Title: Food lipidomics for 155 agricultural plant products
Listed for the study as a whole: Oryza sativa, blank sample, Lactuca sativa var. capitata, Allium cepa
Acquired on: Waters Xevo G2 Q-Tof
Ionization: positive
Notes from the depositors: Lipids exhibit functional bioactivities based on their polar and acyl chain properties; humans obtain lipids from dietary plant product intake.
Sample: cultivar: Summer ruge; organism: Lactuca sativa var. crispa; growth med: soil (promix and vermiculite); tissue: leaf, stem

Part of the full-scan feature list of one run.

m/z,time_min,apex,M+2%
1321.232,10.34,3.6e2,-
836.848,10.35,9.4e2,-
688.482,10.35,4.1e2,-
279.162,10.35,3.1e2,-
190.957,10.35,8.1e2,-
169.133,10.35,5.4e2,-
756.552,10.35,4.8e2,-
877.865,10.35,4.5e2,-
861.846,10.35,4.3e2,-
782.579,10.35,3.3e2,-
714.505,10.36,9.8e2,-
697.483,10.36,4.2e2,-
139.122,10.36,4.1e2,-
695.461,10.36,6.6e2,-
758.567,10.37,5.6e2,-
392.282,10.37,5.0e2,-
129.101,10.37,4.8e2,-
713.481,10.37,4.2e2,-
183.155,10.37,3.2e2,-
872.578,10.37,5.6e2,-
894.528,10.38,3.9e2,-
1205.048,10.38,1.2e3,-
690.502,10.38,9.4e2,-
445.368,10.38,7.7e2,-
241.203,10.38,5.3e2,-
409.375,10.38,3.8e2,-
696.463,10.38,3.4e2,-
837.832,10.38,3.3e2,-
1206.070,10.39,1.3e3,-
536.438,10.39,4.3e2,-
575.505,10.39,3.7e2,-
171.149,10.40,4.6e2,-
167.032,10.40,3.7e2,-
922.869,10.40,3.5e2,-
712.485,10.41,1.3e3,-
1207.056,10.41,5.0e2,-
128.108,10.41,4.5e2,-
759.573,10.41,7.4e2,-
169.136,10.42,4.7e2,-
149.932,10.43,1.2e3,-
888.860,10.43,3.7e2,-
139.124,10.43,3.6e2,-
114.092,10.44,4.0e2,-
780.542,10.44,4.2e2,-
537.437,10.44,3.9e2,-
696.459,10.44,3.4e2,-
695.458,10.44,3.1e2,-
712.507,10.45,4.1e2,-
427.376,10.45,3.2e2,-
167.034,10.45,6.4e2,-
712.473,10.46,5.9e2,-
886.839,10.46,1.2e3,-
169.131,10.46,4.6e2,-
1219.025,10.46,3.3e2,-
147.932,10.47,1.5e3,-
1205.036,10.47,5.3e2,-
190.959,10.47,9.7e2,-
872.563,10.47,7.7e2,-
392.287,10.48,4.5e2,-
424.791,10.48,3.5e2,-
575.503,10.48,3.4e2,-
688.493,10.48,5.2e2,-
409.388,10.48,4.9e2,-
167.038,10.48,3.4e2,-
715.511,10.49,5.7e2,-
691.498,10.49,3.9e2,-
188.959,10.50,1.2e3,-
713.490,10.50,3.4e2,-
151.121,10.50,3.4e2,-
125.108,10.51,5.6e2,-
758.569,10.51,5.1e2,-
695.453,10.51,3.8e2,-
690.503,10.51,1.0e3,-
171.143,10.51,6.7e2,-
697.472,10.51,4.5e2,-
893.542,10.51,4.3e2,-
429.369,10.51,3.3e2,-
1205.055,10.51,3.2e2,-
409.379,10.51,7.9e2,-
1322.235,10.51,3.6e2,-
1219.030,10.52,6.2e2,-
886.867,10.52,5.5e2,-
712.509,10.52,4.6e2,-
691.520,10.52,4.0e2,-
805.828,10.52,4.4e2,-
536.428,10.52,3.8e2,-
170.129,10.53,1.1e3,-
758.557,10.53,5.7e2,-
129.103,10.53,3.5e2,-
782.569,10.53,3.3e2,-
575.514,10.53,3.1e2,-
188.956,10.54,7.7e2,-
427.378,10.54,3.7e2,-
149.024,10.54,8.6e2,-
170.133,10.54,6.4e2,-
1221.042,10.54,3.8e2,-
199.172,10.54,4.1e2,-
894.557,10.54,4.1e2,-
167.034,10.55,7.1e2,-
716.512,10.55,3.7e2,-
188.959,10.55,7.9e2,-
1205.041,10.55,4.9e2,-
712.484,10.56,7.2e2,-
279.163,10.56,3.5e2,-
429.376,10.56,3.3e2,-
719.457,10.56,4.1e2,-
139.126,10.57,4.2e2,-
711.439,10.57,3.2e2,-
207.159,10.57,3.3e2,-
190.957,10.57,9.2e2,-
695.469,10.58,4.8e2,-
714.502,10.58,1.2e3,-
712.456,10.59,6.1e2,-
696.452,10.59,5.2e2,-
758.569,10.59,3.7e2,-
893.534,10.60,4.8e2,-
167.037,10.60,4.7e2,-
429.370,10.60,4.3e2,-
129.102,10.60,3.4e2,-
409.388,10.60,6.3e2,-
717.448,10.60,4.0e2,-
1220.028,10.60,3.8e2,-
575.499,10.61,4.2e2,-
536.428,10.61,3.4e2,-
139.041,10.61,3.3e2,-
690.492,10.61,5.6e2,-
169.135,10.61,5.4e2,-
279.157,10.61,3.5e2,-
125.108,10.62,3.5e2,-
190.962,10.63,6.0e2,-
872.553,10.64,1.3e3,-
139.121,10.64,5.3e2,-
893.543,10.64,4.9e2,-
445.364,10.64,4.2e2,-
892.529,10.64,3.4e2,-
409.368,10.64,4.7e2,-
715.505,10.65,4.9e2,-
936.918,10.65,3.2e2,-
169.131,10.65,5.0e2,-
690.509,10.66,7.6e2,-
759.565,10.66,4.9e2,-
198.158,10.66,4.9e2,-
1220.064,10.66,3.4e2,-
912.879,10.66,8.1e2,-
151.127,10.67,3.4e2,-
688.505,10.67,3.4e2,-
936.892,10.67,3.2e2,-
279.165,10.67,3.2e2,-
575.513,10.67,3.5e2,-
1128.053,10.67,1.1e3,-
149.925,10.68,4.8e2,-
894.546,10.68,4.1e2,-
695.471,10.68,6.5e2,-
392.288,10.68,3.4e2,-
871.569,10.69,1.2e3,-
690.500,10.69,1.0e3,-
169.135,10.69,5.5e2,-
713.473,10.69,8.0e2,-
719.462,10.69,4.2e2,-
697.475,10.70,7.0e2,-
691.493,10.70,5.4e2,-
170.137,10.70,4.1e2,-
1218.923,10.70,4.6e2,-
1215.965,10.70,3.6e2,-
1216.921,10.70,7.8e2,-
715.496,10.70,5.0e2,-
872.575,10.71,6.1e2,-
695.446,10.71,4.9e2,-
782.568,10.71,3.6e2,-
1217.936,10.72,1.1e3,-
1130.067,10.72,4.8e2,-
893.555,10.72,4.4e2,-
170.132,10.73,1.0e3,-
1215.949,10.73,6.3e2,-
714.506,10.73,1.2e3,-
188.959,10.73,9.8e2,-
149.926,10.74,5.0e2,-
1130.089,10.74,3.4e2,-
1129.072,10.75,1.1e3,-
758.562,10.75,4.4e2,-
978.855,10.75,3.9e2,-
207.159,10.75,4.8e2,-
171.149,10.75,4.2e2,-
575.502,10.75,3.3e2,-
409.376,10.76,5.7e2,-
430.373,10.76,4.1e2,-
429.373,10.77,7.5e2,-
782.553,10.77,4.3e2,-
111.091,10.77,5.4e2,-
129.104,10.77,3.7e2,-
758.569,10.77,3.5e2,-
167.036,10.78,3.3e2,-
535.426,10.79,4.2e2,-
690.517,10.79,1.1e3,-
893.523,10.79,4.8e2,-
536.438,10.79,4.0e2,-
427.376,10.79,3.1e2,-
1235.100,10.80,7.0e2,-
756.556,10.80,4.8e2,-
430.374,10.80,4.3e2,-
871.576,10.80,9.9e2,-
894.539,10.80,4.8e2,-
183.147,10.80,3.2e2,-
713.499,10.81,4.1e2,-
719.442,10.81,3.7e2,-
1218.945,10.81,3.3e2,-
410.380,10.81,3.3e2,-
392.281,10.81,6.2e2,-
129.098,10.81,5.2e2,-
128.106,10.81,3.4e2,-
1128.107,10.82,5.9e2,-
171.153,10.82,3.8e2,-
199.170,10.82,3.8e2,-
188.954,10.82,7.6e2,-
688.500,10.82,5.0e2,-
445.365,10.82,6.8e2,-
715.507,10.82,5.4e2,-
1275.129,10.82,4.3e2,-
149.930,10.83,9.9e2,-
695.460,10.83,7.1e2,-
169.133,10.83,6.6e2,-
139.121,10.83,5.1e2,-
1236.123,10.83,3.9e2,-
409.381,10.83,9.3e2,-
690.500,10.83,8.7e2,-
697.478,10.84,3.3e2,-
149.023,10.85,6.9e2,-
758.568,10.85,5.8e2,-
151.123,10.85,3.7e2,-
125.105,10.85,5.7e2,-
691.508,10.85,3.6e2,-
716.520,10.85,4.8e2,-
241.205,10.85,4.7e2,-
338.341,10.86,7.1e2,-
688.484,10.86,5.1e2,-
170.127,10.87,1.2e3,-
695.470,10.87,6.2e2,-
872.588,10.87,5.2e2,-
714.498,10.87,8.4e2,-
1234.094,10.88,1.1e3,-
712.489,10.88,8.3e2,-
392.289,10.89,4.8e2,-
893.526,10.89,4.0e2,-
697.457,10.89,3.4e2,-
758.577,10.89,4.1e2,-
717.434,10.89,3.7e2,-
429.371,10.89,4.2e2,-
279.155,10.89,4.2e2,-
716.501,10.89,3.4e2,-
756.560,10.89,3.3e2,-
147.931,10.90,9.6e2,-
1234.110,10.90,7.4e2,-
712.497,10.90,6.5e2,-
712.467,10.90,4.1e2,-
128.105,10.90,3.4e2,-
167.033,10.91,4.4e2,-
111.094,10.91,3.5e2,-
199.169,10.91,3.2e2,-
169.135,10.91,5.5e2,-
392.275,10.92,3.1e2,-
169.132,10.92,3.2e2,-
871.578,10.92,8.9e2,-
1248.098,10.92,3.8e2,-
758.570,10.93,4.9e2,-
207.156,10.93,3.2e2,-
691.512,10.94,7.3e2,-
872.570,10.94,4.9e2,-
713.499,10.95,5.5e2,-
409.381,10.95,4.8e2,-
691.499,10.95,3.8e2,-
171.147,10.95,3.6e2,-
188.959,10.95,1.1e3,-
125.110,10.95,3.4e2,-
170.133,10.95,5.6e2,-
715.512,10.95,4.6e2,-
893.553,10.95,3.7e2,-
893.507,10.96,3.1e2,-
170.122,10.96,6.9e2,-
714.498,10.97,6.3e2,-
169.136,10.97,6.0e2,-
872.588,10.97,5.6e2,-
692.514,10.97,3.8e2,-
1233.084,10.97,3.4e2,-
111.089,10.97,3.2e2,-
1247.047,10.97,7.2e2,-
914.875,10.98,5.0e2,-
129.101,10.98,3.8e2,-
688.488,10.98,3.8e2,-
1248.077,10.98,8.4e2,-
780.549,10.98,3.2e2,-
872.567,10.98,5.4e2,-
392.283,10.99,4.6e2,-
279.156,10.99,3.3e2,-
338.341,10.99,3.1e2,-
147.930,11.00,1.1e3,-
1247.077,11.00,8.7e2,-
695.460,11.00,6.7e2,-
712.490,11.01,7.1e2,-
573.481,11.01,4.9e2,-
1248.052,11.01,5.6e2,-
710.470,11.02,3.7e2,-
833.876,11.02,3.8e2,-
713.505,11.02,3.3e2,-
188.956,11.04,1.3e3,-
575.500,11.04,3.3e2,-
391.287,11.04,1.2e3,-
170.124,11.05,8.1e2,-
207.161,11.05,3.4e2,-
170.128,11.05,9.4e2,-
183.148,11.05,5.4e2,-
209.081,11.05,4.4e2,-
780.551,11.05,3.2e2,-
782.562,11.05,4.2e2,-
872.584,11.06,8.9e2,-
712.477,11.06,4.7e2,-
893.535,11.06,5.4e2,-
758.563,11.06,4.4e2,-
713.491,11.06,4.0e2,-
149.930,11.07,1.1e3,-
1247.071,11.07,6.0e2,-
183.143,11.07,3.7e2,-
147.934,11.08,8.4e2,-
392.290,11.08,4.2e2,-
129.102,11.08,3.5e2,-
716.514,11.08,3.6e2,-
279.151,11.09,3.5e2,-
697.479,11.09,3.2e2,-
171.147,11.10,4.5e2,-
871.570,11.11,1.0e3,-
170.129,11.11,9.9e2,-
690.519,11.11,8.9e2,-
715.517,11.11,5.2e2,-
691.499,11.11,4.1e2,-
155.114,11.11,3.5e2,-
147.930,11.11,8.2e2,-
893.562,11.11,3.4e2,-
599.510,11.12,6.2e2,-
575.504,11.12,3.4e2,-
695.453,11.13,9.0e2,-
688.492,11.13,5.0e2,-
690.505,11.15,9.6e2,-
695.465,11.15,4.8e2,-
149.933,11.15,6.3e2,-
756.576,11.16,3.2e2,-
712.491,11.16,7.4e2,-
941.885,11.16,4.2e2,-
717.520,11.16,3.5e2,-
147.931,11.17,1.1e3,-
713.493,11.17,5.7e2,-
167.033,11.17,5.3e2,-
183.145,11.17,4.5e2,-
171.151,11.17,4.1e2,-
170.132,11.17,1.1e3,-
190.958,11.17,1.0e3,-
940.909,11.18,8.3e2,-
780.540,11.18,3.4e2,-
392.296,11.18,3.2e2,-
188.957,11.19,1.3e3,-
758.570,11.19,6.6e2,-
279.157,11.19,3.5e2,-
691.509,11.19,5.4e2,-
715.499,11.19,4.9e2,-
720.465,11.20,4.3e2,-
698.503,11.20,3.1e2,-
696.446,11.21,3.3e2,-
183.151,11.21,3.2e2,-
170.128,11.22,1.1e3,-
149.932,11.22,6.7e2,-
445.367,11.22,4.4e2,-
872.580,11.22,6.1e2,-
450.357,11.22,4.0e2,-
872.567,11.23,7.2e2,-
169.133,11.24,1.0e3,-
690.505,11.24,1.3e3,-
688.485,11.24,5.4e2,-
713.498,11.25,3.4e2,-
871.576,11.25,1.1e3,-
719.458,11.26,5.2e2,-
871.593,11.26,5.1e2,-
893.531,11.26,4.7e2,-
125.110,11.26,3.7e2,-
712.484,11.26,7.6e2,-
167.037,11.26,4.0e2,-
392.291,11.27,6.4e2,-
894.542,11.28,5.4e2,-
155.119,11.28,3.3e2,-
139.122,11.28,5.3e2,-
780.543,11.28,3.2e2,-
697.487,11.29,3.2e2,-
537.439,11.29,3.2e2,-
167.032,11.29,6.3e2,-
409.383,11.29,4.2e2,-
427.374,11.29,3.4e2,-
714.502,11.29,1.1e3,-
1261.120,11.30,4.7e2,-
719.454,11.30,3.2e2,-
893.542,11.30,6.4e2,-
1262.116,11.30,6.1e2,-
873.576,11.30,4.2e2,-
758.571,11.31,3.8e2,-
